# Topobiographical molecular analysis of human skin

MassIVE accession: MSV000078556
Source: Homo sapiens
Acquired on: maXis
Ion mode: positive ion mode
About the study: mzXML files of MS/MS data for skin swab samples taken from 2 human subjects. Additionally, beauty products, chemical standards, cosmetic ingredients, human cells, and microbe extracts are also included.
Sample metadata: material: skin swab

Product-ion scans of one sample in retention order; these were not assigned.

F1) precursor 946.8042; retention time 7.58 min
99.0787:64 125.1021:83 157.1223:67 235.1933:78 291.2141:69 309.2859:67 331.2302:61 361.2766:61 407.2124:67 571.4180:58 622.4148:61 929.6679:100 930.6760:81 944.7214:83

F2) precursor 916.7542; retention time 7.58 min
99.0451:14 245.9362:12 250.9169:15 309.2774:100 310.2783:25 321.9299:17 431.9444:11 454.9333:11 545.9535:15 565.9675:22 677.9789:20 789.9933:25 899.6197:12 900.6329:13

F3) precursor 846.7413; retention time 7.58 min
97.0097:65 113.0879:46 129.1165:52 169.0959:48 169.1269:48 173.1573:81 231.1952:81 289.2303:46 290.2402:63 425.2002:48 537.2644:54 539.3956:67 786.4955:54 829.6271:100

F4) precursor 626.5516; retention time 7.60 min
133.0858:9 177.1126:4 221.1398:4 222.1377:4 283.2628:100 284.2653:28 285.2704:5 327.2871:3 417.3452:3 459.3503:3 545.4058:10 609.4570:45 610.4598:14 611.4720:4

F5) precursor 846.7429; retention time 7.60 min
157.1232:21 173.1531:47 174.1579:21 175.1311:40 177.1447:24 231.1942:100 289.2334:26 347.2866:23 368.2712:21 447.1013:24 502.0453:22 563.3769:28 829.6222:38 830.6365:38

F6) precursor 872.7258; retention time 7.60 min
95.0866:7 109.1013:8 129.0669:6 133.0860:9 216.0929:5 221.1402:7 257.1487:5 309.2787:100 310.2855:16 311.2753:7 353.2350:6 434.0894:8 855.6050:7 857.6350:6

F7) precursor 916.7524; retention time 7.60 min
125.9955:20 175.9860:29 239.0110:22 249.9278:23 309.2787:32 310.2860:25 321.9304:44 433.9456:26 453.9447:31 565.9677:56 569.3576:22 677.9753:65 789.9910:100 791.0097:21

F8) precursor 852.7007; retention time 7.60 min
139.0746:37 151.1134:34 174.1645:35 196.1187:34 309.2809:50 331.2126:38 355.1770:35 509.3239:35 517.2968:34 634.0760:38 773.0827:34 848.6644:84 849.6532:100 850.6622:57

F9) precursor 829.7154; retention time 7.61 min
115.1107:30 159.1346:9 173.1534:79 175.1350:15 231.1936:100 233.1738:19 289.2336:20 290.2408:9 309.2780:11 347.2801:18 348.2790:8 407.2889:10 463.3656:8 827.9614:8

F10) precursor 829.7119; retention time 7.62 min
115.1109:31 117.0901:8 159.1379:8 173.1531:100 174.1554:17 175.1321:17 231.1953:50 232.1983:8 289.2352:15 291.2113:9 309.2787:33 310.2824:11 347.2774:11 811.5715:9

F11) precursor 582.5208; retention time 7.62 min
97.1019:3 133.0839:11 177.1108:6 283.2617:100 284.2658:23 285.2723:7 327.2043:5 357.1894:5 388.0732:4 415.3447:5 460.3525:3 533.3000:4 565.4316:33 566.4355:14

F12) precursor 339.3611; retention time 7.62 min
96.9961:3 105.0368:3 111.0788:4 129.0919:3 141.1575:2 163.0756:7 163.1487:2 167.1472:3 177.1580:2 185.1560:3 221.2232:2 256.2283:2 304.3065:3 337.1044:100

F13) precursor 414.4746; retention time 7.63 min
105.0355:5 117.0911:24 118.0939:6 175.1332:18 263.2679:6 283.1264:6 289.2883:6 331.2216:7 366.4058:6 396.4197:100 397.4235:33 398.4356:7 411.2994:7 412.2838:7

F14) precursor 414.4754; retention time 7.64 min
115.1132:6 117.0914:25 173.1768:5 175.1325:17 188.1275:5 233.1762:8 331.2092:6 349.2505:8 361.3790:6 366.4076:7 378.4066:9 396.4180:100 397.4227:43 412.3120:8

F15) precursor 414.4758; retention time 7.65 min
115.1126:6 116.0802:4 117.0901:21 118.0939:4 173.1530:6 175.1327:18 233.1719:8 349.2555:7 367.2711:4 378.4021:8 379.4214:4 396.4190:100 397.4216:29 398.4249:4

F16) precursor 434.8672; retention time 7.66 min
115.1106:23 173.1522:38 185.1364:25 214.1558:39 231.1940:16 232.1989:15 243.1769:25 289.2417:15 423.8303:32 424.8329:15 426.3098:100 426.8093:30 427.3034:29 433.3546:15

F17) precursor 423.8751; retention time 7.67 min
115.1112:100 117.0895:30 173.1547:84 175.1326:37 176.1352:19 214.1534:69 231.1961:41 233.1748:33 243.1746:20 261.7054:22 289.2368:29 291.2159:28 298.7398:19 406.3526:23

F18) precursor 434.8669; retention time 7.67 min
115.1121:46 173.1522:87 214.1547:60 231.1956:79 232.1307:45 243.1734:47 272.1942:33 283.2636:42 284.2653:33 423.8291:59 424.3289:66 426.3061:85 426.8081:100 427.3073:49

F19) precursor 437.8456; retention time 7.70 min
197.0161:75 199.1464:57 231.1978:63 243.1783:60 245.1542:67 272.1938:65 301.7104:60 418.2510:67 421.3491:73 426.8045:60 434.7847:60 435.3193:92 435.7905:100 436.2763:90

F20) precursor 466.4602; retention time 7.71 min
96.9960:8 123.1176:7 133.0850:34 141.1644:11 159.8715:7 239.1505:33 299.2958:10 324.0849:8 434.2789:8 434.7939:7 445.7779:7 449.3810:100 450.3838:34 451.4023:10

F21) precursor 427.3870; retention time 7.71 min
115.1119:50 117.0913:100 119.0876:55 125.0733:60 145.1202:67 173.1535:67 174.1602:52 175.1393:50 181.0907:55 233.0761:64 289.2373:52 347.2853:55 351.8351:50 416.1762:55

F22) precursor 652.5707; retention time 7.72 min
95.0905:3 221.0249:3 268.3145:3 286.8315:3 296.2413:3 309.2770:26 310.2782:6 337.1048:100 338.1066:22 339.1095:7 441.3669:3 627.4200:3 635.5237:3 636.4732:6

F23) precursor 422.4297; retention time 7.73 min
133.0859:21 175.1341:13 177.1141:14 195.1236:46 196.1262:13 311.2264:7 337.1085:13 338.1188:7 340.2874:7 394.2742:7 405.3584:100 406.3624:30 407.3696:6 420.3605:6

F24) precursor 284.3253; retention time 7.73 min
102.0907:47 105.0640:53 139.1474:44 186.1800:56 203.0195:44 214.2179:100 231.8515:47 261.8954:44 279.9106:60

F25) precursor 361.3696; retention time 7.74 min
105.0334:43 106.0365:10 113.1271:4 133.0881:5 151.0972:8 157.1008:5 163.0752:100 164.0770:19 243.1009:5 288.0418:5 326.0854:4 339.2245:6 342.1803:4

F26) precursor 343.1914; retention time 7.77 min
91.0513:5 105.0334:45 106.0364:5 163.0751:100 164.0787:20 177.1659:6 186.1257:6 195.1704:5 262.8389:5 339.2164:5 340.2292:4 341.2527:6

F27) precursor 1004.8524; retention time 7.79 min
115.0766:51 157.1240:78 199.1401:51 215.1590:65 227.1259:41 274.2119:43 300.9446:41 331.2466:41 348.2123:49 447.3242:43 801.9887:53 926.6720:43 967.6658:51 987.7232:100

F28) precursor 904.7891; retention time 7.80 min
105.0680:23 115.0735:23 115.1119:57 173.1539:85 231.1960:100 233.1751:24 246.1297:25 291.2164:41 347.2791:28 365.2899:23 609.2715:30 887.6693:33 888.6594:35 901.7168:24

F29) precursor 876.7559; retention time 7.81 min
158.1166:50 171.1186:43 173.1506:43 191.1060:45 192.9962:43 259.1612:43 262.1141:45 309.1288:48 397.2301:50 521.2292:48 569.3529:52 613.4501:57 858.6107:45 859.6675:100

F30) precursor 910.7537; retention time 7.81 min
117.1150:49 119.0876:45 185.1289:47 357.1319:45 369.2715:49 389.2684:43 492.3059:43 737.4981:45 815.9333:43 873.0254:45 896.6457:55 906.6919:86 907.6801:100 908.6796:49

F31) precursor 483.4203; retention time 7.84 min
141.1134:100 149.0869:64 171.1003:84 239.2368:61 261.1045:55 267.1411:61 283.1642:55 285.2848:57 395.3882:64 436.3754:86 465.3741:80 480.3802:95 481.2958:61 481.3615:77

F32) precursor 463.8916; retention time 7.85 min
117.0920:19 173.1524:36 214.1566:43 231.1961:30 243.1753:41 272.2005:16 301.2159:17 452.8471:27 453.3494:23 453.8499:20 455.3269:100 455.8311:33 456.3310:22 456.8344:12

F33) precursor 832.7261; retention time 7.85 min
116.0824:39 173.1544:100 222.1556:38 231.1920:36 281.1426:36 318.2418:44 330.2416:35 330.7513:38 337.2369:39 365.1245:44 388.7823:42 406.3427:38 519.3066:38 830.6229:38

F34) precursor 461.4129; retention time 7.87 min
115.1113:25 117.0917:32 173.1528:39 214.1536:20 231.1940:22 243.1757:34 269.7213:17 272.1974:19 298.7386:18 301.2184:16 452.8497:100 453.3516:56 455.3274:87 455.8273:62

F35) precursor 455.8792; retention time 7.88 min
115.1113:71 117.0917:25 173.1533:100 174.1555:32 175.1313:24 185.1355:50 214.1542:62 231.1951:52 233.1757:41 243.1743:30 272.1942:27 291.2165:22 429.2811:32 453.3466:23

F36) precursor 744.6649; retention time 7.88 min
117.0897:31 133.0872:27 161.1106:20 177.1103:18 214.1478:18 231.1988:24 267.1724:18 289.2351:26 349.0398:18 365.1263:23 613.3560:19 727.5562:100 728.5508:34 729.5685:24

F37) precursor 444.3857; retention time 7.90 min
115.0755:16 115.1119:56 117.0905:74 118.0940:12 145.1221:9 173.1528:82 174.1527:10 175.1330:100 231.1951:15 233.1743:59 234.1771:14 291.2151:39 349.2552:19 407.2962:11

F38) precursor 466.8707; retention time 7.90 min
115.1131:66 173.1536:50 174.1546:23 185.1389:48 214.1541:41 272.2007:55 301.2259:28 455.3268:32 455.8307:100 456.3307:74 463.8351:80 464.3370:65 464.8459:58 465.3458:22

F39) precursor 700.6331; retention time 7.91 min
133.0866:32 163.0763:14 226.1829:12 227.1227:12 265.1646:17 287.2659:12 309.1908:13 313.3080:31 343.1586:29 398.2526:13 443.2543:13 459.2771:26 683.5271:100 684.5315:27

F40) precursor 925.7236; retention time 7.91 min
226.9969:7 247.9263:9 250.9117:7 321.9253:15 453.9413:7 545.9797:8 565.9629:13 677.9767:22 679.9673:7 789.9924:18 790.9802:11 922.0140:100 923.0131:46 924.0103:9

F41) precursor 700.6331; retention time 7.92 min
133.0833:30 163.0764:24 177.1149:23 178.9964:21 221.1370:36 265.1483:21 309.1880:24 313.3078:28 365.1337:21 418.2103:21 552.4465:22 683.5286:100 684.5311:85 685.5370:33

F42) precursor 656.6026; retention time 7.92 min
127.1496:9 135.1090:12 175.1267:15 221.1402:15 265.1693:14 309.1966:16 313.3077:13 337.1069:12 353.2108:11 357.3342:30 381.7963:9 415.2502:14 639.5059:100 640.5021:32

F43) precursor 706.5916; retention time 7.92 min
201.0467:5 281.1456:4 285.0763:4 337.1064:6 365.1358:100 366.1365:24 367.1425:5 377.3176:5 393.2636:4 425.3394:4 467.3270:5 702.9304:4 703.5557:6 704.5566:4

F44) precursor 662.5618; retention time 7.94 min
95.0846:70 117.0891:70 173.1531:67 272.2038:91 279.1790:79 309.2370:79 333.2941:82 337.1052:88 337.2695:73 469.0222:70 477.8253:70 641.4414:73 641.5069:100 657.4621:70

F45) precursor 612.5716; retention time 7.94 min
129.0714:10 133.0867:20 154.1542:10 177.1111:11 221.1389:15 225.2540:10 265.1634:21 313.3107:17 353.2199:11 372.2352:12 577.4650:10 595.4785:100 596.4803:54 609.4037:10

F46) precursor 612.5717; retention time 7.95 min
133.0847:21 177.1117:22 221.1368:8 225.2634:5 265.1646:9 283.1775:5 309.1914:7 313.3100:12 353.2099:5 357.3348:12 371.2281:14 595.4797:100 596.4805:50 597.4877:11

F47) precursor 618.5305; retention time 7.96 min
90.9774:96 113.0585:100 192.9438:83 228.1639:83 263.2260:96 289.2713:92 307.1432:87 359.1752:87 371.2190:87 439.9333:79 449.2945:79 574.3691:96 582.4595:79 615.5057:75

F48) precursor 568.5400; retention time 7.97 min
133.0868:13 177.1116:15 221.1382:9 225.2560:3 239.1507:4 309.1886:4 313.3105:14 327.2001:20 328.2007:4 357.3381:12 507.4216:3 551.4518:100 552.4537:38 553.4571:7

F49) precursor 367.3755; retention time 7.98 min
97.0959:2 111.1156:2 124.1301:2 133.0964:5 159.1159:3 171.1133:2 173.1365:4 185.1315:2 201.1850:2 214.1683:2 241.1850:3 243.0940:3 273.2545:4 365.1356:100

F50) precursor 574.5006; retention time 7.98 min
133.0797:20 157.0085:20 169.0675:21 177.1103:21 234.0697:26 262.1141:23 337.1026:100 365.1329:27 402.7674:24 434.3794:25 538.3759:23 554.4628:37 571.0843:29 571.4861:33

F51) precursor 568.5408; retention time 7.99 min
133.0847:24 177.1115:16 178.1139:4 221.1360:8 225.2543:6 283.1765:4 313.3070:11 314.3139:6 327.2010:20 328.2044:4 357.3360:10 551.4515:100 552.4545:33 553.4586:7

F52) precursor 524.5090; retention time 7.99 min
117.0894:3 133.0859:10 151.0963:3 155.1861:3 161.1133:3 177.1113:9 195.1268:4 269.2884:3 283.1757:19 313.3102:13 357.3376:9 507.4248:100 508.4303:31 509.4292:12

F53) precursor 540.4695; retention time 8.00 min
115.0759:33 157.1227:78 177.1156:26 262.2026:37 273.2050:30 290.7233:50 290.7576:32 291.2108:26 531.9006:85 532.4019:100 532.8997:49 534.3797:77 534.8807:30 538.3669:45

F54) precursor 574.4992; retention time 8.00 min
261.1128:26 271.9318:17 290.2832:18 337.1032:100 338.1004:15 348.2234:21 365.1340:54 366.1501:20 439.3413:20 462.0175:21 530.0541:19 555.4708:20

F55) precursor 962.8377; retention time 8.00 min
117.0891:64 170.1006:70 176.1749:67 213.0409:70 219.1697:64 231.1956:73 269.1522:70 337.0976:100 339.1089:64 349.2631:64 365.1426:64 479.3436:64 522.3239:67 946.7184:88

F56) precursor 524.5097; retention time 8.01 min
133.0855:17 177.1119:12 178.1180:3 221.1360:4 239.1472:3 265.1603:3 283.1742:20 284.1811:4 313.3077:7 314.3116:3 357.3389:6 507.4246:100 508.4287:28 509.4347:7

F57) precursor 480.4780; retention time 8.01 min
117.0906:5 133.0855:12 141.1632:5 173.1550:4 175.1357:4 177.1122:9 225.2497:3 231.1940:3 239.1491:33 269.2809:4 313.3082:12 357.3413:5 463.3992:100 464.4035:35

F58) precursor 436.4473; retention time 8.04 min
117.0917:2 133.0853:11 141.1620:2 151.0953:6 177.1115:6 195.1223:30 196.1266:4 225.2598:2 226.2575:3 313.3093:6 332.3255:3 419.3716:100 420.3781:21 421.3781:9

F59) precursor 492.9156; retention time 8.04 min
115.1107:23 173.1529:52 214.1519:30 231.1927:22 243.1725:20 301.2172:19 473.3709:20 481.8696:76 482.3696:74 482.8722:25 484.3477:100 484.8509:50 490.3873:38 490.8879:29

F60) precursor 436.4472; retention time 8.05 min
107.0705:1 133.0861:9 134.0877:2 141.1594:2 151.0971:3 177.1125:6 195.1229:35 196.1237:4 225.2564:3 269.2831:2 313.3093:3 419.3721:100 420.3745:23 421.3807:4

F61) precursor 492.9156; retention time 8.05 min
115.1109:52 173.1526:58 214.1518:30 231.1931:26 233.1736:29 243.1736:28 269.7198:27 272.1943:31 481.8700:90 482.3737:65 484.3483:100 484.8474:96 485.3550:26 490.3878:32

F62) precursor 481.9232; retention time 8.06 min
115.1112:32 117.0904:24 173.1540:100 175.1319:26 185.1332:24 214.1528:40 231.1946:54 233.1732:31 243.1750:31 269.7202:43 289.2375:25 347.2823:24 463.4003:26 480.4207:34

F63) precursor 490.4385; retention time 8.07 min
115.1114:20 117.0906:15 173.1526:44 214.1543:18 231.1943:21 243.1749:18 269.7186:24 272.1963:16 301.2154:12 481.8722:100 482.3728:55 482.8741:18 484.3496:62 484.8504:36

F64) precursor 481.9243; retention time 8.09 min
115.1116:47 117.0903:27 173.1527:100 174.1558:15 175.1315:18 214.1543:36 231.1951:44 233.1744:31 243.1765:21 269.7189:24 272.1952:18 289.2361:19 298.7389:21 405.3191:16

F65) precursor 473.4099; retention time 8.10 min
115.0743:9 115.1115:52 117.0906:81 173.1536:100 174.1559:18 175.1326:86 176.1351:10 231.1950:18 233.1741:86 234.1765:9 291.2159:49 349.2578:32 407.2997:12 465.3452:10

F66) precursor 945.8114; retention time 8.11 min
115.1116:26 117.0904:12 173.1538:100 174.1564:15 175.1330:8 231.1952:49 232.1982:8 233.1746:7 249.2048:6 289.2367:26 290.2392:7 291.2182:8 347.2790:13 405.3197:6

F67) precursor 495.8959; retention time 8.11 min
115.1109:21 173.1529:36 185.1335:13 214.1546:34 231.1963:11 243.1759:27 272.1958:18 301.2162:15 484.3492:65 484.8514:63 485.3536:27 492.8609:100 493.3635:77 493.8638:33

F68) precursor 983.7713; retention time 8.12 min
107.0849:81 129.9833:61 135.0826:100 184.8854:74 185.1450:68 249.1457:68 337.1089:61 433.2613:90 521.3063:61 734.1972:61 933.6083:65 980.7101:45

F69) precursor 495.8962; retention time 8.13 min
115.1125:30 173.1530:60 214.1551:45 231.1944:13 243.1753:32 301.2210:18 484.3486:73 484.8492:67 485.3486:41 485.8540:20 492.8630:100 493.3632:100 493.8633:37 494.3643:19

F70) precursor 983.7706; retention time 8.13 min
107.0499:96 131.0736:91 179.0869:96 191.1802:96 337.1071:100 437.3555:100 551.3561:87 599.4764:83 782.6533:87 979.6577:83 980.6221:83 981.7128:65 981.7667:83

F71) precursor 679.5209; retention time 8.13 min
143.1057:3 233.1823:3 295.2258:4 314.2816:4 337.1038:58 337.1856:3 338.1086:11 354.8473:3 356.7825:3 365.1362:100 366.1360:24 367.1454:5 403.1585:3 471.3244:3

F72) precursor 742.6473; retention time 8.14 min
115.1116:22 117.0925:13 173.1520:25 174.1567:14 185.1315:16 231.1936:25 233.1759:15 269.7197:26 311.2941:100 312.2998:20 347.2758:12 443.3698:11 723.5568:15 725.5457:40

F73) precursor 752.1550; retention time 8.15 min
115.0744:42 115.1103:87 117.0903:59 118.0940:30 173.1512:100 233.1722:50 503.3602:33 737.4889:31 743.0599:59 743.5466:53 746.0425:35 748.5240:68 749.5301:56 750.5210:53

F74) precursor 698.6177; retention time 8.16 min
95.0847:4 163.0775:4 177.1100:5 186.1253:4 265.1583:5 291.2108:5 302.7269:4 311.2939:100 312.2986:30 381.1016:4 681.5168:28 682.5187:10 683.5110:5 696.9822:9

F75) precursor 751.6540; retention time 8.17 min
115.1093:85 117.0941:46 121.1008:27 173.1532:100 175.1273:33 239.1555:27 298.7413:28 321.1246:27 347.2866:27 365.1374:33 715.5165:28 743.5590:58 745.5688:29 749.5212:35

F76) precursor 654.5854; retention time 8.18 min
125.0844:4 149.1254:4 221.1362:5 266.1629:3 311.2941:100 312.2960:13 337.1039:36 338.1068:14 339.1120:5 345.2211:4 615.9000:4 637.4883:12 638.4999:11 639.4886:5

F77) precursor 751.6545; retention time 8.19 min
115.0785:19 115.1103:41 117.0916:52 135.1196:23 173.1539:100 175.1341:24 233.1722:42 243.1724:17 347.2755:24 429.2713:18 712.0004:18 743.0475:17 743.5688:34 749.4783:48

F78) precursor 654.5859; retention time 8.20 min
177.1145:4 311.2942:100 311.3362:5 312.2990:23 313.2973:9 337.1039:44 338.1090:15 339.1119:5 574.3926:5 637.4874:44 638.4946:14 639.4918:6 651.4512:9 652.4531:5

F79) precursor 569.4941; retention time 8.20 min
115.0722:32 117.0903:17 157.1202:37 206.1446:19 215.1629:31 235.1630:18 291.7313:21 331.2507:20 365.1378:21 493.4446:18 560.9155:100 561.4203:66 563.3843:65 563.9017:33

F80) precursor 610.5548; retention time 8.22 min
177.1139:4 221.1371:3 224.1541:3 277.2144:4 311.2941:100 312.2971:26 313.2991:5 327.2036:6 399.2198:5 443.3678:7 593.4625:37 594.4655:16 595.4603:5 604.0117:3

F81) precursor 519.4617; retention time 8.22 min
115.1093:17 173.1533:27 214.1516:15 231.1949:26 233.1740:21 243.1744:21 269.7224:15 272.1954:21 301.2165:15 510.8889:100 511.3963:36 511.8907:24 513.3641:40 513.8705:40

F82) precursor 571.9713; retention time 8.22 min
157.1221:23 290.7302:11 337.1027:25 338.1097:11 365.1379:21 447.3050:11 560.9195:42 561.4170:23 561.9176:21 563.3937:22 563.8878:16 569.4302:100 569.9321:42 570.4360:20

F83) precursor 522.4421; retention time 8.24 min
117.0922:26 173.1542:91 214.1556:44 243.1749:32 269.7225:30 311.2933:100 510.8896:62 511.3930:80 511.8964:58 513.3703:97 513.8729:46 519.4052:63 519.9091:56 520.4106:30

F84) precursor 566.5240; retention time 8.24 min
97.0999:7 115.0692:9 117.0913:7 157.1231:7 205.1012:7 243.1723:8 287.1751:7 299.7386:10 311.2937:100 312.2969:27 413.2530:8 549.4368:54 550.4435:15 551.8326:7

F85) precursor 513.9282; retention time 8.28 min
115.1111:64 117.0900:27 173.1531:100 175.1336:22 214.1542:59 231.1947:49 233.1743:45 243.1754:41 269.7190:38 272.1956:33 289.2371:24 347.2787:21 510.8938:60 511.3959:45

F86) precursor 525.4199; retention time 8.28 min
115.1115:13 173.1527:22 185.1346:10 214.1551:15 231.1945:12 243.1756:15 272.1974:11 513.3702:11 513.8704:53 514.3738:29 521.8836:29 522.3855:100 522.8879:76 523.3873:18

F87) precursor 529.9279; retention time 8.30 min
115.1107:50 173.1527:71 231.1984:64 245.1418:30 251.1641:47 280.1839:39 305.0905:27 309.2055:32 405.1796:31 521.3582:100 521.8568:78 522.3658:27 523.3535:32 524.9060:33

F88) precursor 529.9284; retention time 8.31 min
115.1129:34 171.1028:19 173.1548:62 231.1953:41 307.1039:25 309.1041:27 318.1953:21 338.2338:20 405.3169:24 463.2690:22 521.3578:100 521.8608:67 522.3645:35 525.4083:25

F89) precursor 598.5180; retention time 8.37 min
157.1209:55 233.1717:49 293.2104:22 301.2203:23 312.3248:21 351.7342:22 365.1360:30 524.3792:22 579.4445:21 589.9357:100 590.4394:55 592.4086:33 592.9660:22 596.4305:31

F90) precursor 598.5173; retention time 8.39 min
115.0749:38 117.0927:29 157.1230:57 158.1251:30 215.1599:44 233.1738:45 264.1732:24 290.2321:25 320.2592:27 365.1458:28 589.9472:50 590.4406:100 590.9414:35 592.9138:37

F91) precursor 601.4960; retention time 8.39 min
117.0891:18 157.1229:46 215.1625:19 235.1578:23 273.2072:17 365.1353:35 589.9417:20 590.4471:23 590.9368:32 592.4103:36 592.9199:22 598.4553:98 598.9510:100 599.4507:33
